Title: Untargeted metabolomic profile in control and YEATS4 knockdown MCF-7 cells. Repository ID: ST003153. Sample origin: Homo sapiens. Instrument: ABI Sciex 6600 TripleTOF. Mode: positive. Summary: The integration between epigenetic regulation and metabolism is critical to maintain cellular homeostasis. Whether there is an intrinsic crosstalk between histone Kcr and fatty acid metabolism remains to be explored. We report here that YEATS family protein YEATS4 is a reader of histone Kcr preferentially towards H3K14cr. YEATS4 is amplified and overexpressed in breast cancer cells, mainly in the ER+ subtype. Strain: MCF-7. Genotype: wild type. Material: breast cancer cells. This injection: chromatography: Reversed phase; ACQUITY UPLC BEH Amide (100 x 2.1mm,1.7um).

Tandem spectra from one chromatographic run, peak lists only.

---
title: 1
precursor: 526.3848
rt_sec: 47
Mz: [87.0483, 106.0240, 120.0860, 133.0886, 139.0970, 194.0558, 200.1324, 205.1075, 216.8542, 235.9773, 244.7446, 266.1618, 498.7809, 514.4861]
intensity: [0.50, 0.50, 0.50, 0.50, 0.50, 0.50, 0.50, 0.50, 0.50, 0.50, 0.50, 0.50, 1.00, 1.00]

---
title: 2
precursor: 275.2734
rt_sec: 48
Mz: [43.0563, 57.0724, 58.0747, 70.0679, 71.0714, 85.1055, 88.0792, 89.0832, 102.0959, 103.0995, 106.0905, 107.0931, 231.2643, 257.2790]
intensity: [0.13, 0.24, 0.08, 0.42, 0.08, 0.05, 1.00, 0.26, 0.20, 0.08, 0.59, 0.17, 0.07, 0.91]

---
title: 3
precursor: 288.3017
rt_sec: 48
Mz: [43.0563, 57.0702, 70.0667, 71.0868, 88.0779, 102.0945, 106.0890, 257.2768, 270.2907, 275.2881, 288.3004]
intensity: [0.03, 0.06, 0.10, 0.05, 0.20, 0.05, 0.18, 0.11, 0.12, 0.72, 1.00]

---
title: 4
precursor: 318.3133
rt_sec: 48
Mz: [70.0655, 88.0779, 102.0931, 256.2746, 288.3004, 300.3015, 318.3130]
intensity: [0.05, 0.17, 0.08, 1.00, 0.13, 0.05, 0.63]

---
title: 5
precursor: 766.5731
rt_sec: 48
Mz: [184.0775, 256.2724, 318.3105, 339.3038, 625.5457]
intensity: [0.06, 0.12, 0.07, 0.04, 1.00]

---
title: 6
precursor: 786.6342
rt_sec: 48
Mz: [184.0794, 782.5997, 786.6348]
intensity: [0.60, 0.34, 1.00]

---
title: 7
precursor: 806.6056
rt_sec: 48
Mz: [184.0794, 786.6348, 806.6022]
intensity: [0.52, 0.06, 1.00]

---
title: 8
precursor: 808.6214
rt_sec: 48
Mz: [184.0794, 806.6061, 808.6151]
intensity: [0.55, 0.09, 1.00]

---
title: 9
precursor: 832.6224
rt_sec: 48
Mz: [184.0794, 808.6191, 832.6208]
intensity: [0.43, 0.35, 1.00]

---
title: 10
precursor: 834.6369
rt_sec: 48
Mz: [184.0794, 832.6208, 834.6375]
intensity: [0.36, 0.11, 1.00]

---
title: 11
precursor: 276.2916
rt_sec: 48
Mz: [57.0713, 70.0667, 88.0779, 102.0931, 106.0890, 256.2746, 258.2786, 274.2841, 276.2917]
intensity: [0.05, 0.08, 0.14, 0.03, 0.12, 0.19, 0.04, 1.00, 0.31]

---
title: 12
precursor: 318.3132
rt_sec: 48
Mz: [70.0667, 88.0779, 102.0931, 256.2746, 300.2990, 318.3130]
intensity: [0.05, 0.12, 0.07, 1.00, 0.05, 0.79]
